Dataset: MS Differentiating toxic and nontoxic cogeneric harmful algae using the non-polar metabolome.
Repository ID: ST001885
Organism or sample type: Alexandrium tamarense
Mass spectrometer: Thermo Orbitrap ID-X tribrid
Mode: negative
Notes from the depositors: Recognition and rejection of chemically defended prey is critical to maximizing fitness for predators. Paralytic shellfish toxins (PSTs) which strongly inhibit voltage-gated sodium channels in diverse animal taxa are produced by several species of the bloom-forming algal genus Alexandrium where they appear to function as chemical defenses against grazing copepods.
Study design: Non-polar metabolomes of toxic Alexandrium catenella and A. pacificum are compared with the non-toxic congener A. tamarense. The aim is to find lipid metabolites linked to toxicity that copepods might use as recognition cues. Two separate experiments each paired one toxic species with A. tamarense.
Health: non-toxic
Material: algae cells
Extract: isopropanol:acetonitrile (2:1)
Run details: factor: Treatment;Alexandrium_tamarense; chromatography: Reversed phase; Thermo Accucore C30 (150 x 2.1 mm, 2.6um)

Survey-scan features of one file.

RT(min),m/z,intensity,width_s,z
2.31,411.210,1.2e5,3,-
2.31,1088.957,1.1e5,4,-
2.31,333.229,9.1e4,2,-
2.31,300.992,9.1e4,10,-
2.31,561.273,8.2e4,3,-
2.31,1034.542,7.9e4,16,-
2.31,209.004,7.7e4,53,-
2.31,236.996,7.7e4,15,-
2.32,1025.489,4.0e5,8,-
2.32,425.306,3.5e5,3,1
2.32,449.312,2.8e5,3,-
2.32,819.446,2.0e5,4,1
2.32,664.383,1.8e5,3,-
2.32,781.454,1.7e5,8,-
2.32,355.227,1.7e5,3,-
2.32,512.360,1.4e5,7,1
2.32,405.017,1.3e5,13,-
2.32,944.455,1.2e5,4,-
2.32,817.475,1.2e5,6,-
2.32,751.443,1.1e5,12,1
2.32,1027.486,1.1e5,8,1
2.32,453.290,1.1e5,3,-
2.32,950.587,1.1e5,7,1
2.32,630.383,1.0e5,3,-
2.32,204.989,9.6e4,11,-
2.32,505.011,9.6e4,9,-
2.32,547.022,8.7e4,8,-
2.32,502.376,8.5e4,2,-
2.32,250.995,8.3e4,7,-
2.32,583.038,8.1e4,6,-
2.32,649.362,8.0e4,4,-
2.32,1094.932,7.7e4,5,-
2.32,332.998,7.3e4,9,-
2.32,437.258,7.1e4,4,-
2.33,626.336,1.2e5,4,-
2.33,941.540,1.1e5,7,-
2.33,814.391,1.1e5,3,-
2.33,419.302,9.4e4,3,-
2.33,947.572,9.1e4,5,-
2.33,283.001,7.3e4,12,-
2.33,483.009,7.1e4,13,-
2.34,891.567,3.9e5,11,-
2.34,352.285,2.9e5,6,1
2.34,862.423,2.2e5,9,-
2.34,783.457,1.7e5,6,-
2.34,714.443,1.5e5,3,-
2.34,846.538,1.3e5,6,-
2.34,980.574,1.3e5,23,-
2.34,411.359,1.3e5,4,-
2.34,355.019,1.2e5,50,-
2.34,387.026,1.1e5,6,-
2.34,381.337,1.0e5,3,-
2.34,882.538,1.0e5,4,-
2.34,502.332,1.0e5,3,-
2.34,276.992,9.2e4,14,-
2.34,437.023,8.9e4,18,-
2.34,226.995,8.7e4,11,-
2.34,747.289,8.1e4,3,-
2.34,986.622,8.1e4,7,-
2.34,987.497,7.9e4,3,-
2.34,651.411,7.7e4,9,-
2.34,449.023,7.4e4,4,-
2.35,777.446,1.0e5,6,-
2.35,715.405,1.0e5,4,-
2.35,538.376,9.7e4,3,-
2.35,358.994,8.7e4,36,-
2.35,750.480,8.5e4,4,-
2.35,651.339,7.7e4,6,-
2.36,653.427,1.5e5,12,-
2.36,764.496,1.1e5,3,-
2.36,323.013,9.9e4,9,-
2.37,940.580,3.4e5,3,1
2.37,896.547,1.3e5,7,-
2.37,926.598,1.3e5,3,-
2.37,991.577,8.0e4,2,-
2.37,854.527,8.0e4,3,-
2.38,861.420,3.3e5,9,-
2.38,700.446,2.0e5,4,1
2.38,894.596,1.9e5,9,1
2.38,712.464,1.7e5,3,-
2.38,1565.964,1.1e5,50,-
2.38,787.477,1.1e5,6,-
2.38,870.522,1.1e5,11,-
2.38,863.417,9.2e4,9,-
2.38,717.425,8.8e4,6,-
2.38,402.271,7.8e4,9,-
2.38,847.541,7.7e4,4,-
2.39,859.452,4.1e5,3,1
2.39,443.302,3.5e5,3,1
2.39,429.267,3.3e5,8,-
2.39,869.473,3.3e5,5,-
2.39,864.439,2.3e5,7,1
2.39,905.530,2.2e5,4,1
2.39,391.252,1.7e5,2,-
2.39,473.293,1.7e5,6,-
2.39,451.380,1.7e5,3,-
2.39,571.348,1.6e5,3,-
2.39,875.483,1.5e5,6,-
2.39,497.349,9.9e4,4,-
2.39,609.490,9.6e4,5,-
2.39,899.461,9.6e4,4,-
2.39,855.454,9.6e4,4,-
2.39,951.494,4.0e5,3,1
2.39,847.488,2.9e5,4,1
2.39,783.490,2.9e5,3,-
2.39,807.451,2.6e5,4,1
2.39,380.280,2.6e5,4,-
2.39,687.393,2.5e5,3,-
2.39,851.462,2.4e5,3,1
2.39,849.501,2.3e5,7,1
2.39,733.358,1.7e5,3,-
2.39,431.331,1.6e5,3,-
2.39,895.509,1.6e5,6,1
2.39,453.395,1.6e5,4,-
2.39,831.457,1.6e5,4,1
2.39,767.441,1.5e5,6,-
2.39,449.328,1.3e5,4,-
2.39,819.490,1.2e5,6,-
2.39,735.520,1.2e5,3,-
2.39,909.526,1.1e5,7,-
2.39,803.426,1.1e5,4,-
2.39,455.411,1.0e5,6,-
2.39,968.611,9.2e4,2,-
2.39,423.291,9.0e4,7,-
2.39,370.296,9.0e4,3,-
2.39,769.454,8.3e4,12,-
2.40,585.364,4.0e5,3,1
2.40,297.244,3.8e5,4,-
2.40,997.810,3.2e5,3,1
2.40,481.300,3.0e5,3,-
2.40,777.483,2.6e5,5,1
2.40,285.244,2.3e5,3,-
2.40,455.302,2.2e5,3,-
2.40,779.462,2.1e5,4,1
2.40,784.427,2.1e5,4,-
2.40,255.233,1.9e5,3,-
2.40,856.579,1.8e5,4,-
2.40,766.511,1.8e5,3,-
2.40,397.369,1.7e5,2,-
2.40,927.536,1.7e5,4,-
2.40,159.979,1.6e5,6,-
2.40,702.462,1.6e5,4,1
2.40,1010.583,1.6e5,3,1
2.40,427.201,1.5e5,4,-
2.40,735.432,1.5e5,3,-
2.40,865.433,1.3e5,6,-
2.40,1022.569,1.3e5,4,-
2.40,599.380,1.2e5,7,-
2.40,759.451,1.2e5,4,-
2.40,623.178,1.2e5,6,-
2.40,641.439,1.2e5,2,-
2.40,369.301,1.1e5,3,-
2.40,722.463,1.0e5,3,-
2.40,311.169,9.9e4,2,-
2.40,597.413,9.8e4,2,-
2.40,858.523,9.7e4,3,-
2.40,791.462,9.4e4,3,-
2.40,911.484,9.2e4,10,-
2.40,967.568,8.9e4,5,-
2.40,218.989,7.8e4,11,-
2.40,561.036,7.7e4,13,-
2.41,908.575,4.0e5,20,-
2.41,685.435,3.7e5,4,-
2.41,299.259,3.4e5,3,-
2.41,787.427,3.2e5,4,1
2.41,481.333,3.0e5,3,-
2.41,833.506,2.9e5,6,1
2.41,759.472,2.9e5,4,1
2.41,869.575,2.9e5,4,1
2.41,293.176,2.8e5,4,-
2.41,716.478,2.6e5,3,1
2.41,881.450,2.5e5,4,1
2.41,473.307,2.5e5,4,-
2.41,785.426,2.5e5,4,1
2.41,707.419,2.4e5,4,-
2.41,861.501,2.3e5,5,1
2.41,325.184,2.1e5,4,-
2.41,430.195,2.1e5,4,1
2.41,781.478,2.1e5,4,1
2.41,863.516,2.0e5,7,1
2.41,781.428,1.9e5,4,-
2.41,870.476,1.8e5,4,-
2.41,413.247,1.7e5,3,-
2.41,889.499,1.5e5,8,1
2.41,979.568,1.4e5,7,-
2.41,753.459,1.4e5,12,1
2.41,1005.543,1.3e5,4,-
2.41,929.560,1.2e5,7,-
2.41,910.536,1.2e5,6,1
2.41,882.575,1.1e5,6,-
2.41,376.271,1.0e5,4,-
2.41,730.471,9.3e4,4,-
2.41,941.560,9.3e4,4,-
2.41,639.173,8.9e4,5,-
2.41,524.360,7.4e4,3,-
2.42,595.361,2.4e5,3,-
2.42,1008.606,2.0e5,5,1
2.42,698.467,2.0e5,4,1
2.42,156.981,1.7e5,7,-
2.42,879.511,1.6e5,6,-
2.42,862.569,1.6e5,9,-
2.42,993.615,1.6e5,5,-
2.42,973.517,1.2e5,3,-
2.42,156.066,1.1e5,9,-
2.42,928.556,9.3e4,14,-
2.42,1265.983,9.2e4,28,-
2.42,956.523,8.2e4,3,-
2.42,333.018,7.0e4,11,-
2.43,552.392,4.1e5,3,1
2.43,590.369,3.3e5,3,-
2.43,874.518,2.7e5,3,-
2.43,665.355,2.4e5,6,1
2.43,831.491,2.2e5,6,1
2.43,775.467,2.2e5,6,1
2.43,748.485,2.1e5,3,1
2.43,542.363,2.1e5,3,-
2.43,435.279,1.9e5,4,-
2.43,704.414,1.5e5,2,-
2.43,428.270,1.4e5,4,-
2.43,883.554,1.4e5,9,-
2.43,872.554,1.2e5,8,-
2.43,751.431,1.1e5,3,-
2.43,721.453,1.1e5,6,-
2.43,160.974,1.1e5,8,-
2.43,339.254,1.1e5,4,-
2.43,655.443,1.0e5,12,-
2.43,509.422,1.0e5,6,-
2.43,437.023,1.0e5,11,-
2.43,683.355,1.0e5,3,-
2.43,473.328,8.9e4,3,-
2.43,544.360,8.9e4,2,-
2.43,547.022,7.7e4,11,-
2.43,775.478,7.7e4,8,-
2.44,883.590,2.8e5,4,1
2.44,377.268,2.8e5,6,-
2.44,693.548,2.5e5,2,-
2.44,665.406,2.4e5,7,1
2.44,867.559,2.2e5,6,1
2.44,803.474,1.6e5,8,1
2.44,826.533,1.2e5,5,-
2.44,325.275,1.2e5,3,-
2.44,686.438,1.1e5,4,-
2.44,681.389,1.1e5,2,-
2.44,869.506,1.1e5,3,-
2.44,947.501,1.1e5,4,1
2.44,713.402,1.1e5,6,-
2.44,355.019,1.0e5,13,-
2.44,616.349,1.0e5,2,-
2.44,473.005,9.8e4,28,-
2.44,836.553,8.0e4,8,-
2.44,768.445,7.4e4,5,-
2.45,438.267,2.3e5,3,-
2.45,909.578,2.1e5,5,-
2.45,992.611,1.7e5,4,-
2.45,842.564,1.7e5,5,-
2.45,618.364,1.5e5,3,-
2.45,845.460,1.4e5,3,-
2.45,915.569,1.4e5,3,-
2.45,1053.521,1.1e5,9,-
2.45,1297.623,1.1e5,3,-
2.45,699.386,1.1e5,4,-
2.45,387.026,1.0e5,12,-
2.45,863.572,1.0e5,4,-
2.45,756.477,9.8e4,6,-
2.45,731.413,9.4e4,6,-
2.45,853.543,8.9e4,8,-
2.45,974.521,8.6e4,3,-
2.45,244.986,8.3e4,6,-
2.45,755.404,8.0e4,6,-
2.45,300.992,7.5e4,11,-
2.45,889.452,7.1e4,8,-
2.46,1073.544,3.3e5,2,1
2.46,653.344,2.4e5,3,1
2.46,832.494,1.1e5,3,-
2.47,970.627,2.6e5,4,1
2.47,441.203,1.5e5,3,-
2.47,703.443,1.5e5,12,1
2.47,373.010,1.4e5,41,-
2.47,308.998,9.9e4,25,-
2.47,226.995,8.8e4,12,-
2.47,962.622,8.0e4,3,-
2.47,337.029,7.3e4,9,-
2.47,710.425,7.2e4,3,-
2.48,695.453,2.8e5,4,1
2.48,929.359,1.8e5,3,1
2.48,391.001,1.2e5,12,-
2.48,790.511,1.1e5,3,-
2.48,487.020,1.1e5,39,-
2.48,659.391,1.1e5,9,-
2.48,405.017,1.0e5,11,-
2.48,910.569,9.1e4,3,-
2.48,1027.554,8.9e4,3,-
2.48,353.004,8.8e4,10,-
2.48,903.526,8.5e4,3,-
2.49,841.580,3.3e5,5,1
2.49,755.471,1.5e5,3,-
2.49,405.268,1.5e5,4,-
2.49,709.407,1.2e5,3,-
2.49,313.275,1.0e5,6,-
2.49,613.395,9.8e4,7,-
2.49,778.496,8.9e4,4,-
2.49,857.574,8.9e4,4,-
2.49,754.475,7.4e4,3,-
2.49,326.988,7.3e4,4,-
2.50,808.478,3.5e5,4,1
2.50,683.416,2.7e5,7,1
2.50,930.574,2.6e5,5,1
2.50,485.349,2.4e5,4,1
2.50,548.361,1.2e5,4,-
2.50,259.002,1.2e5,9,-
2.50,469.030,9.9e4,13,-
2.50,419.032,7.8e4,14,-
2.50,936.606,7.7e4,6,-
2.50,565.011,7.6e4,4,-
2.50,1019.589,7.5e4,6,-
2.50,1135.570,7.4e4,3,-
2.50,505.011,7.2e4,11,-
2.51,830.543,2.8e5,4,1
2.51,913.601,2.7e5,4,1
2.51,657.375,2.7e5,4,1
2.51,595.421,2.2e5,4,1
2.51,742.444,1.9e5,3,1
2.51,781.420,1.8e5,3,1
2.51,952.545,1.5e5,6,2
2.51,345.104,1.3e5,13,-
2.51,683.391,1.1e5,5,-
2.51,423.007,9.4e4,11,-
2.51,323.013,9.0e4,13,-
2.51,631.396,8.8e4,5,-
2.51,1665.958,7.5e4,11,-
2.51,897.570,2.6e5,7,-
2.51,744.454,1.8e5,3,-
2.51,950.591,1.7e5,6,1
2.51,705.458,1.4e5,8,-
2.51,513.381,1.0e5,4,-
2.51,1299.638,8.2e4,7,1
2.51,895.447,7.6e4,6,-
2.51,305.023,7.5e4,8,-
2.51,883.521,7.4e4,4,-
2.52,962.637,2.6e5,3,1
2.52,667.421,1.9e5,7,1
2.52,898.605,1.8e5,3,1
2.52,912.561,1.5e5,7,-
2.52,586.312,1.1e5,3,-
2.52,815.508,1.0e5,4,-
2.52,311.259,9.9e4,6,-
2.52,518.326,9.7e4,4,-
2.52,241.011,9.3e4,38,-
2.52,619.020,8.4e4,7,-
2.52,929.542,8.3e4,7,1
2.52,276.992,8.2e4,11,-
2.52,368.999,7.2e4,9,-
2.53,327.290,3.8e5,3,1
2.53,772.501,2.7e5,3,1
2.53,204.989,9.3e4,10,-
2.53,537.018,8.0e4,5,-
2.54,772.454,3.4e5,4,1
2.54,1137.586,3.0e5,4,1
2.54,951.553,2.9e5,3,1
2.54,521.328,2.2e5,4,1
2.54,819.490,1.2e5,6,1
2.54,917.542,1.1e5,3,-
2.54,488.266,9.0e4,3,-
2.54,627.411,7.7e4,5,-
2.54,501.036,7.5e4,9,-
2.54,911.549,7.4e4,6,-
2.54,465.018,7.1e4,11,-
2.54,399.009,7.0e4,11,-
2.55,1075.560,3.9e5,3,1
2.55,874.569,3.8e5,4,1
2.55,961.518,2.9e5,4,1
2.55,299.099,2.9e5,11,-
2.55,655.442,2.8e5,4,1
2.55,681.458,2.5e5,7,1
2.55,880.595,1.6e5,3,-
2.55,671.391,1.5e5,3,1
2.55,961.582,1.4e5,4,1
2.55,871.590,1.4e5,3,-
2.55,803.495,1.2e5,6,1
2.55,727.418,1.2e5,6,-
2.55,865.544,1.1e5,4,1
2.55,679.443,1.0e5,8,-
2.55,1207.644,8.4e4,3,1
2.55,669.375,8.1e4,11,-
2.56,685.432,1.5e5,4,-
2.56,327.254,1.4e5,3,-
2.56,898.573,1.2e5,8,-
2.56,981.583,8.4e4,6,-
2.56,650.463,8.0e4,3,-
2.57,684.451,1.4e5,4,1
2.57,903.657,1.2e5,3,-
2.57,613.385,1.2e5,4,-
2.57,801.501,1.2e5,4,-
2.57,821.485,8.2e4,13,-
2.58,919.547,1.6e5,4,1
2.58,1623.924,1.4e5,3,1
2.58,881.575,1.3e5,4,-
2.58,878.591,1.1e5,8,1
2.58,795.436,1.1e5,7,-
2.58,1970.027,9.9e4,3,-
